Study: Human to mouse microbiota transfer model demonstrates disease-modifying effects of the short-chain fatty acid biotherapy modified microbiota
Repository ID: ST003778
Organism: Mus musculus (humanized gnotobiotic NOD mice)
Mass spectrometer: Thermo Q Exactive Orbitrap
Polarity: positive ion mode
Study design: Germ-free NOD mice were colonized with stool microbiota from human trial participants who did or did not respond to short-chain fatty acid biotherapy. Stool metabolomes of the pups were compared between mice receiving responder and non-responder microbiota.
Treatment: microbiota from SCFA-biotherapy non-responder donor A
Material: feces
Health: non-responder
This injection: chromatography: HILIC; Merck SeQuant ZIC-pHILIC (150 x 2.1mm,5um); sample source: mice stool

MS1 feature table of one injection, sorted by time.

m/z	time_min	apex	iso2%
200.1401	7.68	2.8e6	-
208.0975	7.68	2.6e6	-
341.1704	7.68	2.6e6	-
327.1080	7.68	2.6e6	-
235.1081	7.68	2.4e6	-
274.1768	7.68	2.4e6	-
479.2131	7.68	2.2e6	-
350.1745	7.68	2.1e6	-
184.1087	7.68	2.1e6	-
372.1655	7.68	2.1e6	-
329.1143	7.68	1.7e6	-
394.1500	7.68	1.6e6	-
364.2238	7.68	1.5e6	-
304.2277	7.68	1.5e6	-
238.1555	7.68	1.4e6	-
407.1826	7.68	1.4e6	-
442.3169	7.68	1.4e6	-
437.1931	7.68	1.3e6	-
294.1464	7.68	1.3e6	-
431.2161	7.68	1.2e6	-
327.1922	7.68	1.2e6	-
431.1815	7.68	1.2e6	-
261.1232	7.68	1.2e6	-
373.1738	7.68	1.1e6	-
557.3013	7.68	1.1e6	-
392.2179	7.68	9.7e5	-
186.1131	7.70	3.1e6	-
265.1184	7.70	3.0e6	-
321.2178	7.70	2.7e6	-
118.0865	7.70	2.7e6	-
353.1703	7.70	2.5e6	-
360.2747	7.70	2.4e6	-
377.1914	7.70	2.3e6	-
317.1137	7.70	1.9e6	-
276.1082	7.70	1.9e6	-
307.1288	7.70	1.8e6	-
385.1615	7.70	1.5e6	-
238.0716	7.70	1.5e6	-
315.1349	7.70	1.2e6	-
535.2786	7.70	1.1e6	-
258.1339	7.71	4.7e6	-
211.1336	7.71	4.6e6	-
193.1231	7.71	2.9e6	-
246.1706	7.71	2.6e6	-
248.1035	7.71	2.1e6	-
226.1191	7.71	2.0e6	-
412.1608	7.71	1.7e6	-
395.0983	7.71	1.7e6	-
269.1747	7.71	1.5e6	-
426.1762	7.71	1.2e6	-
301.1039	7.71	1.2e6	-
269.0663	7.73	4.2e6	-
308.1729	7.73	3.9e6	-
283.1083	7.73	3.0e6	-
222.0770	7.73	2.8e6	-
321.1444	7.73	2.8e6	-
284.1263	7.73	2.6e6	-
230.1392	7.73	2.1e6	-
263.1035	7.73	2.1e6	-
156.0659	7.73	1.9e6	-
304.1879	7.73	1.8e6	-
415.1260	7.73	1.5e6	-
331.1505	7.73	1.2e6	-
216.1236	7.74	3.7e6	-
285.1445	7.74	3.2e6	-
197.0928	7.74	3.2e6	-
278.1014	7.74	2.5e6	-
142.0980	7.74	1.9e6	-
295.0797	7.74	1.5e6	-
108.0446	7.74	1.2e6	-
153.0550	7.74	1.0e6	-
174.1494	7.76	5.0e6	-
238.1192	7.76	5.0e6	-
408.3116	7.76	3.8e6	-
298.1276	7.76	3.7e6	-
339.1544	7.76	3.1e6	-
269.1287	7.76	2.8e6	-
335.1602	7.76	2.5e6	-
290.1025	7.76	2.4e6	-
262.0940	7.76	2.2e6	-
201.0764	7.76	1.3e6	-
311.1605	7.77	4.3e6	-
152.0710	7.77	3.5e6	-
322.1274	7.77	3.0e6	-
98.0601	7.77	2.7e6	-
248.1497	7.77	1.7e6	-
373.2743	7.77	1.6e6	-
200.1289	7.77	1.5e6	-
149.0714	7.77	1.4e6	-
421.2080	7.77	1.4e6	-
253.1549	7.77	1.3e6	-
301.1402	7.77	1.1e6	-
99.0442	7.77	9.9e5	-
302.1231	7.79	2.3e6	-
345.1141	7.79	2.2e6	-
224.1131	7.79	1.7e6	-
213.1070	7.79	1.5e6	-
339.1077	7.79	1.4e6	-
628.1875	7.79	1.3e6	-
264.1082	7.79	1.2e6	-
336.1077	7.79	1.0e6	-
389.1703	7.79	1.0e6	-
260.0923	7.80	3.5e6	-
255.0868	7.80	2.7e6	-
140.0822	7.82	5.0e6	-
239.1024	7.82	2.9e6	-
235.1193	7.82	2.0e6	-
405.1660	7.82	1.3e6	-
278.1133	7.83	1.8e6	-
306.0979	7.83	1.2e6	-
251.1030	7.85	2.5e6	-
316.1900	7.85	1.7e6	-
234.0878	7.86	4.1e6	-
346.1497	7.86	2.6e6	-
180.1024	7.86	1.2e6	-
354.1184	7.86	1.1e6	-
426.1764	7.86	1.1e6	-
223.0606	7.88	1.5e6	-
267.0978	7.88	1.4e6	-
266.1025	7.89	4.0e6	-
151.0619	7.89	3.2e6	-
308.1353	7.89	2.5e6	-
214.0714	7.89	2.1e6	-
198.0877	7.91	2.2e6	-
166.0504	7.91	1.2e6	-
210.0874	7.91	1.2e6	-
190.0868	7.92	2.7e6	-
269.1622	7.92	2.6e6	-
180.0885	7.92	1.5e6	-
399.1870	7.92	1.3e6	-
238.1443	7.94	4.8e6	-
234.0767	7.94	2.2e6	-
331.1981	7.94	1.7e6	-
343.1542	7.94	1.5e6	-
227.0926	7.94	1.5e6	-
410.1447	7.94	9.9e5	-
452.1661	7.95	3.0e6	-
173.0927	7.95	1.3e6	-
134.0814	7.95	1.3e6	-
394.1973	7.95	1.2e6	-
236.1035	7.97	4.9e6	-
235.0606	7.97	2.5e6	-
130.0866	7.97	2.0e6	-
333.1581	7.97	1.9e6	-
128.0709	7.98	2.8e6	-
432.1501	7.98	1.8e6	-
301.0862	7.98	1.7e6	-
290.1720	7.98	1.7e6	-
293.1132	7.98	1.4e6	-
335.1373	7.98	9.8e5	-
291.1345	8.00	2.9e6	-
318.0976	8.00	2.7e6	-
245.1025	8.00	2.5e6	-
324.1077	8.00	1.8e6	-
268.1042	8.00	1.8e6	-
286.1078	8.00	1.3e6	-
311.0744	8.00	1.2e6	-
141.1138	8.00	1.0e6	-
210.0767	8.01	4.6e6	-
194.1182	8.01	2.9e6	-
189.0875	8.01	2.6e6	-
414.1396	8.01	2.5e6	-
233.1025	8.01	2.0e6	-
454.1709	8.01	1.1e6	-
111.0441	8.03	4.9e6	-
397.1131	8.03	4.1e6	-
237.0870	8.03	3.8e6	-
318.1553	8.03	2.4e6	-
304.1188	8.03	2.0e6	-
374.1437	8.03	1.7e6	-
205.0980	8.03	1.2e6	-
408.2135	8.03	1.1e6	-
371.1586	8.03	1.1e6	-
376.1950	8.03	1.1e6	-
424.1604	8.03	1.0e6	-
315.1552	8.04	2.1e6	-
118.0653	8.04	1.1e6	-
211.1185	8.04	1.1e6	-
397.1677	8.04	1.1e6	-
329.1712	8.04	1.0e6	-
418.1617	8.06	2.8e6	-
240.1436	8.06	1.3e6	-
132.0444	8.06	1.1e6	-
246.0872	8.08	1.7e6	-
207.0853	8.08	1.5e6	-
207.0659	8.08	9.9e5	-
228.1234	8.09	5.0e6	-
375.1925	8.09	4.4e6	-
286.1767	8.09	1.2e6	-
245.1390	8.09	1.2e6	-
349.1401	8.09	1.1e6	-
208.1082	8.09	1.0e6	-
128.0496	8.11	2.5e6	-
209.0925	8.11	1.6e6	-
397.1629	8.11	1.2e6	-
268.1297	8.11	1.1e6	-
377.1710	8.12	4.1e6	-
164.1074	8.12	2.3e6	-
341.1353	8.12	1.2e6	-
340.1584	8.12	1.0e6	-
395.2019	8.12	9.8e5	-
306.1558	8.14	1.9e6	-
223.1082	8.15	4.0e6	-
228.1347	8.15	3.2e6	-
259.0754	8.15	1.7e6	-
202.0871	8.15	1.4e6	-
168.1023	8.15	1.4e6	-
150.0917	8.17	4.7e6	-
228.0983	8.17	3.8e6	-
221.0953	8.17	2.7e6	-
269.1489	8.17	2.5e6	-
343.1529	8.17	1.5e6	-
298.1649	8.17	1.4e6	-
259.1657	8.17	1.3e6	-
225.0963	8.17	1.0e6	-
344.1334	8.18	2.5e6	-
236.1284	8.18	2.2e6	-
304.1660	8.18	1.2e6	-
396.2245	8.18	1.2e6	-
261.1643	8.18	1.1e6	-
187.0720	8.18	1.0e6	-
194.0684	8.18	9.7e5	-
259.1291	8.20	3.5e6	-
168.0659	8.20	2.5e6	-
335.1231	8.20	1.6e6	-
449.1917	8.20	1.5e6	-
257.1017	8.20	1.3e6	-
351.1549	8.21	2.6e6	-
377.1452	8.21	1.4e6	-
220.0980	8.23	2.1e6	-
376.1597	8.23	1.1e6	-
131.0706	8.23	1.1e6	-
167.0820	8.23	1.0e6	-
423.1761	8.24	1.9e6	-
330.1676	8.24	1.6e6	-
287.0711	8.24	1.1e6	-
260.0782	8.26	1.2e6	-
243.1066	8.26	1.0e6	-
224.1399	8.27	3.4e6	-
407.2658	8.27	3.2e6	-
280.1399	8.27	2.0e6	-
506.3069	8.27	2.0e6	-
356.1331	8.27	1.9e6	-
264.0863	8.27	1.6e6	-
343.1581	8.27	1.4e6	-
201.0875	8.27	1.3e6	-
217.1187	8.27	1.2e6	-
240.1347	8.27	1.2e6	-
254.1138	8.27	1.1e6	-
253.1535	8.27	1.1e6	-
295.1505	8.27	1.1e6	-
291.1076	8.27	9.9e5	-
342.1187	8.29	2.1e6	-
225.0873	8.29	1.4e6	-
151.0394	8.29	1.2e6	-
159.0657	8.29	1.1e6	-
352.1994	8.30	2.6e6	-
264.1456	8.30	2.0e6	-
373.2334	8.30	1.5e6	-
133.0975	8.30	1.3e6	-
381.1378	8.32	1.3e6	-
301.1765	8.32	1.3e6	-
323.1796	8.32	1.2e6	-
262.0938	8.32	1.0e6	-
182.1182	8.33	1.8e6	-
201.0765	8.33	1.5e6	-
159.0849	8.35	1.7e6	-
253.6583	8.35	1.3e6	-
187.0608	8.35	1.2e6	-
217.1078	8.35	1.1e6	-
187.1084	8.35	1.1e6	-
284.1120	8.36	3.8e6	-
222.0987	8.36	2.2e6	-
300.1060	8.36	2.1e6	-
294.1191	8.36	1.5e6	-
319.2023	8.36	1.2e6	-
273.1094	8.38	1.1e6	-
302.1600	8.38	1.1e6	-
143.0819	8.38	1.0e6	-
282.1333	8.39	5.0e6	-
311.1032	8.39	3.5e6	-
241.1180	8.39	3.2e6	-
278.1606	8.39	2.7e6	-
401.2876	8.39	2.7e6	-
200.1035	8.39	1.9e6	-
357.1658	8.39	1.5e6	-
217.0710	8.41	1.7e6	-
380.1921	8.41	1.4e6	-
195.0859	8.41	1.2e6	-
402.1756	8.41	1.1e6	-
441.1885	8.41	1.1e6	-
414.1758	8.41	9.8e5	-
276.1448	8.42	3.7e6	-
178.1077	8.42	3.3e6	-
268.1541	8.42	2.5e6	-
303.1554	8.42	1.9e6	-
367.1522	8.42	1.6e6	-
285.0955	8.42	1.1e6	-
256.0646	8.44	1.8e6	-
361.1703	8.44	1.1e6	-
220.0896	8.44	1.1e6	-
209.0563	8.45	2.3e6	-
274.1412	8.45	2.2e6	-
218.0929	8.45	2.1e6	-
298.1418	8.45	2.1e6	-
238.0826	8.45	1.7e6	-
334.1494	8.45	1.7e6	-
201.1479	8.45	1.4e6	-
365.1358	8.45	1.2e6	-
598.1769	8.45	1.0e6	-
370.1490	8.47	3.7e6	-
505.2958	8.47	2.6e6	-
433.1345	8.47	1.5e6	-
287.1607	8.47	1.5e6	-
289.1401	8.47	1.3e6	-
177.0762	8.47	1.2e6	-
319.1499	8.47	9.9e5	-
288.1574	8.47	9.9e5	-
336.1571	8.48	2.4e6	-
187.1447	8.48	1.6e6	-
406.1712	8.48	1.3e6	-
232.1080	8.50	1.6e6	-
354.1550	8.50	1.2e6	-
470.2145	8.50	1.1e6	-
328.1379	8.51	3.9e6	-
417.2713	8.51	1.8e6	-
250.1187	8.51	1.1e6	-
154.0867	8.51	1.1e6	-
344.1701	8.51	9.8e5	-
184.0974	8.53	4.2e6	-
152.0709	8.53	3.9e6	-
258.1087	8.53	2.4e6	-
243.1067	8.53	1.1e6	-
293.0636	8.53	1.0e6	-
337.1529	8.54	2.1e6	-
157.0864	8.54	1.6e6	-
345.1657	8.54	1.2e6	-
243.0868	8.56	4.8e6	-
317.1828	8.56	1.6e6	-
255.0979	8.56	1.2e6	-
166.0503	8.57	2.5e6	-
449.1859	8.57	2.5e6	-
415.1718	8.57	1.2e6	-
308.1620	8.59	2.9e6	-
387.1555	8.59	1.1e6	-
268.1299	8.60	3.2e6	-
250.0934	8.60	2.7e6	-
380.1553	8.60	1.3e6	-
290.1369	8.60	1.2e6	-
351.1761	8.60	1.2e6	-
429.1656	8.60	1.1e6	-
221.1217	8.62	1.1e6	-
329.1710	8.62	1.1e6	-
315.1707	8.62	1.1e6	-
289.1181	8.63	2.7e6	-
170.0925	8.63	2.6e6	-
245.0594	8.63	2.3e6	-
203.0921	8.63	2.2e6	-
211.1081	8.63	2.1e6	-
616.1876	8.63	1.2e6	-
134.0814	8.65	4.7e6	-
271.0990	8.65	1.6e6	-
191.0540	8.65	1.1e6	-
246.1454	8.66	4.3e6	-
184.0610	8.66	2.0e6	-
188.0382	8.66	1.8e6	-
129.0549	8.66	1.5e6	-
338.1826	8.66	1.4e6	-
183.0658	8.66	1.1e6	-
218.0486	8.68	1.4e6	-
341.1352	8.68	1.3e6	-
289.0925	8.69	4.7e6	-
98.0601	8.69	4.3e6	-
179.0820	8.69	3.8e6	-
158.0923	8.69	3.4e6	-
268.1044	8.69	2.7e6	-
164.0922	8.69	1.8e6	-
238.1286	8.69	1.4e6	-
219.0977	8.69	1.2e6	-
465.1887	8.69	1.2e6	-
207.0659	8.69	1.1e6	-
214.1192	8.71	4.4e6	-
230.1218	8.71	3.4e6	-
216.0983	8.71	2.9e6	-
281.0772	8.71	2.7e6	-
118.0865	8.71	1.0e6	-
144.0659	8.73	5.1e6	-
503.2800	8.73	1.9e6	-
280.1549	8.73	1.7e6	-
197.1290	8.73	1.6e6	-
196.1080	8.73	1.4e6	-
168.1024	8.73	1.2e6	-
362.1818	8.74	2.7e6	-
216.0697	8.76	2.4e6	-
139.0392	8.76	1.1e6	-
223.0717	8.76	1.1e6	-
199.1083	8.77	4.5e6	-
381.1660	8.77	1.6e6	-
344.1982	8.77	1.4e6	-
317.0809	8.77	1.3e6	-
